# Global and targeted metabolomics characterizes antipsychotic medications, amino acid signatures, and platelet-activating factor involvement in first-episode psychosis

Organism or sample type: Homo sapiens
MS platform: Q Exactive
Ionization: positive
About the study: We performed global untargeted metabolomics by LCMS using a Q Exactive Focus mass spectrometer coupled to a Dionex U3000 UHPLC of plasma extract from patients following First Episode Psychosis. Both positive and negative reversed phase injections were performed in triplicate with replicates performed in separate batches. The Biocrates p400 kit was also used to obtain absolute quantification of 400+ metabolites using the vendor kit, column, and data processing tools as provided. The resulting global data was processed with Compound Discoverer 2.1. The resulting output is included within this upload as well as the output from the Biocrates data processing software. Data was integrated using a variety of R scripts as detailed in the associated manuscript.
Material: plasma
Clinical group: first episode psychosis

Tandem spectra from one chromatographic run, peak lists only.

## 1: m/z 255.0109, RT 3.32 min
strong (>30%): 250.006 56.965
medium (5-30%): 231.995 73.991 55.935 51.023
weak (<5%): 255.010 232.831 194.813 104.939 95.050 72.937 70.000 69.070 57.070 50.015

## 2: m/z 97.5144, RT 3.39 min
strong (>30%): 72.937 56.965 55.935
medium (5-30%): 90.948
weak (<5%): 56.943

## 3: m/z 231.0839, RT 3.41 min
strong (>30%): 231.084 56.965
medium (5-30%): 189.821 184.920 120.921 84.960 55.935 51.023

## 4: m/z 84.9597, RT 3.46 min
strong (>30%): 56.965
medium (5-30%): 84.960 71.952
weak (<5%): 60.999 54.948 53.002

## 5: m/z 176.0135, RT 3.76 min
strong (>30%): 57.070 56.965 55.935
medium (5-30%): 146.962 128.951 125.003 97.008 90.948 72.937 53.003 50.015
weak (<5%): 158.963 158.002 153.956 110.910 106.992 73.992 51.023

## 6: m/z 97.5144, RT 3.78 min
strong (>30%): 72.937 56.965 55.935
medium (5-30%): 90.948
weak (<5%): 66.881 58.064

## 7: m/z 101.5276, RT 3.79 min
strong (>30%): 97.008 56.965
medium (5-30%): 59.930 58.066
weak (<5%): 85.028 57.070 55.055

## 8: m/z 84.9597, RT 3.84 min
strong (>30%): 56.965
medium (5-30%): 84.960 71.952

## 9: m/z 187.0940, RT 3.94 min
strong (>30%): 187.094 72.937 57.070 56.965 55.935
medium (5-30%): 181.951 163.940 128.951 123.945 90.948 56.943
weak (<5%): 108.958 73.991 59.930 55.055 53.003 51.023 50.016

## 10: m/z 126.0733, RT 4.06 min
strong (>30%): 84.960 56.965
medium (5-30%): 120.981 102.970 93.037 71.952
weak (<5%): 75.026

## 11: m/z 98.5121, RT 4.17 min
strong (>30%): 72.937 56.965 55.935
medium (5-30%): 91.923 90.948

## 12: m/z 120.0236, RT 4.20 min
strong (>30%): 120.024 97.008 56.965
medium (5-30%): 78.998 58.071

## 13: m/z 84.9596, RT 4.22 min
strong (>30%): 56.965
medium (5-30%): 84.960 71.952
weak (<5%): 74.989 53.003

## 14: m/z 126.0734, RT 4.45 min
strong (>30%): 84.960 56.965
medium (5-30%): 120.981 102.970 93.037 71.952
weak (<5%): 75.026

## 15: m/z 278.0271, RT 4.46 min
strong (>30%): 250.006 231.995 56.965
medium (5-30%): 236.072
weak (<5%): 103.922

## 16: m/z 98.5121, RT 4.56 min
strong (>30%): 72.937 56.965
medium (5-30%): 83.874 72.045 63.926 57.935 55.935

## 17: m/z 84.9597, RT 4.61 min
strong (>30%): 56.965
medium (5-30%): 84.960 71.952
weak (<5%): 56.050 53.003

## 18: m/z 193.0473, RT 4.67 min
strong (>30%): 193.047 107.049 91.054 70.065 67.054 56.965 55.055 51.023

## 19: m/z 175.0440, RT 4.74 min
strong (>30%): 97.008 56.965
medium (5-30%): 158.002 125.002 57.070 55.935
weak (<5%): 148.828 75.884 66.923 58.066 55.962 53.043

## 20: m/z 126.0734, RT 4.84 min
strong (>30%): 84.960 56.965
medium (5-30%): 120.981 102.970 93.037 71.952
weak (<5%): 126.073 80.050 79.021 75.026 53.039

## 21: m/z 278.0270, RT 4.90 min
strong (>30%): 250.006 231.995 56.965
medium (5-30%): 255.012 236.072 91.926 55.935
weak (<5%): 251.009 247.072 224.234 217.834 159.031 119.833 74.976 73.992

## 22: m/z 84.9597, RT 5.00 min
strong (>30%): 56.965
medium (5-30%): 84.960 71.952

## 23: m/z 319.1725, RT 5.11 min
strong (>30%): 319.173
medium (5-30%): 255.011 250.006 231.995 56.965
weak (<5%): 273.022 265.920 181.169 173.792 125.060 97.064 81.971 71.952 70.065 53.039 51.023

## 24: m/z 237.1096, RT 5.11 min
strong (>30%): 237.110 56.965 55.935
medium (5-30%): 231.996 213.923 72.937 55.055
weak (<5%): 151.859

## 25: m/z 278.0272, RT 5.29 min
strong (>30%): 250.006 231.995 56.965
medium (5-30%): 273.022 255.011 236.072 55.935
weak (<5%): 251.009 237.075 232.999 213.985 213.923 149.023 92.002 80.948 74.976 73.991 72.937

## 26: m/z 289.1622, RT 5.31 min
strong (>30%): 289.162
medium (5-30%): 90.977
weak (<5%): 127.018 91.922 56.965

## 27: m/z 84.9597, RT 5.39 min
strong (>30%): 56.965
medium (5-30%): 84.960 71.952
weak (<5%): 53.003 52.895

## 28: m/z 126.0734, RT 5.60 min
strong (>30%): 84.960 56.965
medium (5-30%): 120.981 102.970 93.037 71.952
weak (<5%): 126.074 79.021 75.026

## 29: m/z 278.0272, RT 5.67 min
strong (>30%): 250.006 56.965
medium (5-30%): 255.010 236.072 231.996
weak (<5%): 233.155 226.873 151.970 149.023 113.848 109.145 75.931 73.991

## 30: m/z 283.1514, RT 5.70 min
strong (>30%): 283.151
medium (5-30%): 149.982 101.137 91.924 69.070 57.070 56.965 55.055 53.039

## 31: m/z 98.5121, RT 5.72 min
strong (>30%): 72.937 56.965
medium (5-30%): 91.924 90.064 63.068 57.935 55.935

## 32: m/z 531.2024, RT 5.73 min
strong (>30%): 531.203
medium (5-30%): 103.039 91.923 62.982
weak (<5%): 473.194 295.811 193.867 59.022 59.019

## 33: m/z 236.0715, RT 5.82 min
strong (>30%): 56.965 55.935
medium (5-30%): 236.071 231.995 128.975 91.923 81.082 73.991
weak (<5%): 53.038

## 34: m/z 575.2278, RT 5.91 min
strong (>30%): 575.228
medium (5-30%): 118.972 103.039 62.982
weak (<5%): 420.743 372.925 369.990 359.888 264.213 103.984 74.969 63.914

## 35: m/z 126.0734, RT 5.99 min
strong (>30%): 84.960 56.965
medium (5-30%): 120.981 102.970 93.037 71.952
weak (<5%): 95.016 79.021 75.026

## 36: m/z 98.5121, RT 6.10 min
strong (>30%): 56.965 55.935
medium (5-30%): 76.312 72.937 58.640 54.723

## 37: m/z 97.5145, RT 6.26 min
strong (>30%): 56.965
medium (5-30%): 90.948 72.937 55.935
weak (<5%): 89.050 74.975

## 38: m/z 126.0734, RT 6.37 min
strong (>30%): 93.037 84.960 56.965
medium (5-30%): 120.981 102.970 75.026 71.952
weak (<5%): 126.073 95.016 79.021 61.011

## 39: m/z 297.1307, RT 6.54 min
strong (>30%): 297.131 56.965
medium (5-30%): 123.042 84.960
weak (<5%): 195.200 183.063 142.927

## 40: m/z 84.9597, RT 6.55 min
strong (>30%): 56.965
medium (5-30%): 84.960 71.952
weak (<5%): 56.906

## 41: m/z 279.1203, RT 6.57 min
strong (>30%): 279.121 231.996 56.965
medium (5-30%): 250.005
weak (<5%): 255.013 223.131 149.023 73.991 57.070

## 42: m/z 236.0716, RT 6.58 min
strong (>30%): 56.965
medium (5-30%): 231.995 184.030 181.234 73.991 55.935

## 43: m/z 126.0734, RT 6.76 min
strong (>30%): 93.037 84.960 56.965
medium (5-30%): 120.981 102.970 75.026 71.952
weak (<5%): 126.074 95.016 79.021

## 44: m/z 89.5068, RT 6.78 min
strong (>30%): 56.965 55.935
medium (5-30%): 72.937
weak (<5%): 68.423 51.230

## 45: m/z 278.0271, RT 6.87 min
strong (>30%): 250.006 56.965
medium (5-30%): 255.012 236.071 231.995
weak (<5%): 273.021 237.077 213.986 91.926 87.071 73.991 55.935 51.023

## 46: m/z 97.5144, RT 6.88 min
strong (>30%): 56.965
medium (5-30%): 90.948 72.937 55.935

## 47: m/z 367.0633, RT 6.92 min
strong (>30%): 56.965
medium (5-30%): 362.058 344.047 339.040 321.031 264.969 219.017 201.007
weak (<5%): 341.116 263.214 104.131 79.944

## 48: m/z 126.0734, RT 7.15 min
strong (>30%): 84.960 56.965
medium (5-30%): 120.981 102.970 93.037 71.952
weak (<5%): 79.021

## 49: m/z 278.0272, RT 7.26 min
strong (>30%): 250.006 231.995 56.965
medium (5-30%): 255.012 236.072
weak (<5%): 273.024 114.930 96.990 73.991 55.935

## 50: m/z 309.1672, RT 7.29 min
strong (>30%): 309.168
medium (5-30%): 241.215 195.070 69.022 66.969 56.965
weak (<5%): 54.003

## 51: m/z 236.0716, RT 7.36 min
strong (>30%): 56.965
medium (5-30%): 236.070 231.995 151.140 140.977 55.935
weak (<5%): 66.917 60.090

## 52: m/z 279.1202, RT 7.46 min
strong (>30%): 279.121 250.006 231.995 56.965
medium (5-30%): 255.011
weak (<5%): 257.008 232.999 65.896 53.038 53.002

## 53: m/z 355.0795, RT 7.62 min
strong (>30%): 355.080
medium (5-30%): 334.771 242.956 227.272 97.951 91.921 62.982 56.965 56.043 55.935

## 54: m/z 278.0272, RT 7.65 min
strong (>30%): 250.006 231.995 56.965
medium (5-30%): 255.009 236.072
weak (<5%): 160.139 85.982 81.958 73.991 53.039

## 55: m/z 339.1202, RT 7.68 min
strong (>30%): 339.118 56.965
medium (5-30%): 316.052 113.063 84.960 68.003 67.074

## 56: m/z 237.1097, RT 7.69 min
strong (>30%): 56.965
medium (5-30%): 231.996 81.070 73.991 55.935
weak (<5%): 237.109 234.833 234.128 213.922 199.051 92.944 55.055

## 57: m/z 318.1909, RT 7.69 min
strong (>30%): 250.006 157.086 99.044 97.065 56.965
medium (5-30%): 318.191 311.001 255.011 231.994 57.034

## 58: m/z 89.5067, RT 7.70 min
strong (>30%): 56.965 55.935
medium (5-30%): 72.937
weak (<5%): 64.034 60.919

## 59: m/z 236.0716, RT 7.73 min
strong (>30%): 56.965
medium (5-30%): 231.995 73.991 72.937 55.935
weak (<5%): 221.205 161.938 132.077

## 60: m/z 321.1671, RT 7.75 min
strong (>30%): 321.167
medium (5-30%): 296.112 193.085 56.965 53.979

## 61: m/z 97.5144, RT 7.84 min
strong (>30%): 56.965
medium (5-30%): 72.937 55.935
weak (<5%): 90.948

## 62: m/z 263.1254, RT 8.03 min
strong (>30%): 263.125
medium (5-30%): 240.039 205.079 184.859 56.965
weak (<5%): 150.808 120.846 55.917 55.914

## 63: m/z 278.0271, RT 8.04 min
strong (>30%): 250.006 231.995 56.965
medium (5-30%): 236.071 73.991
weak (<5%): 273.021 255.011 213.984 91.926 91.921 72.051 60.005 53.923

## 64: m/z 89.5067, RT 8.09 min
strong (>30%): 72.937 56.965
medium (5-30%): 55.935
weak (<5%): 73.269 69.216

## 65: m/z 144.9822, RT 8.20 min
strong (>30%): 121.966 62.929 56.965
medium (5-30%): 122.020 97.008 84.960
weak (<5%): 120.981 103.956 102.970 98.054 98.043 88.076 60.045 58.066 57.935 57.070 55.935 55.055

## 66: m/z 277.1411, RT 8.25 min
strong (>30%): 250.006 231.995 56.965
medium (5-30%): 277.141 255.011 236.071 73.991
weak (<5%): 213.982 66.018

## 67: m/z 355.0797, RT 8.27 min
strong (>30%): 355.078 62.982
medium (5-30%): 201.031 198.964 56.965

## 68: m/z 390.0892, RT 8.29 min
strong (>30%): 56.965
medium (5-30%): 385.084 293.127 275.117 162.991 149.023 65.039
weak (<5%): 386.082 331.702 210.958 192.948 144.981 100.991 71.952 71.086 57.070

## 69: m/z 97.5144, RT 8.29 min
strong (>30%): 56.965
medium (5-30%): 90.948 72.937 55.935
weak (<5%): 91.922 59.953 56.943

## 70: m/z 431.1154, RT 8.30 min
strong (>30%): 56.965
medium (5-30%): 385.084 275.117
weak (<5%): 408.099 381.987 367.079 293.127 192.948 162.992 144.981 61.023

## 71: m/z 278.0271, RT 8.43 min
strong (>30%): 250.005 231.996 56.965
medium (5-30%): 255.011 236.072
weak (<5%): 273.021 232.997 213.983 94.000 73.991 64.089 57.070 51.023

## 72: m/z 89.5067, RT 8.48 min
strong (>30%): 72.937 56.965 55.935
weak (<5%): 64.921

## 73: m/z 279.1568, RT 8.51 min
strong (>30%): 279.157 250.006 231.996 56.965
medium (5-30%): 273.023 255.012 232.999 80.948

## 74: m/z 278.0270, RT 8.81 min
strong (>30%): 250.006 231.995 56.965
weak (<5%): 273.021 255.011 236.072 220.088 213.986 187.027 101.932 74.975 73.991 55.935
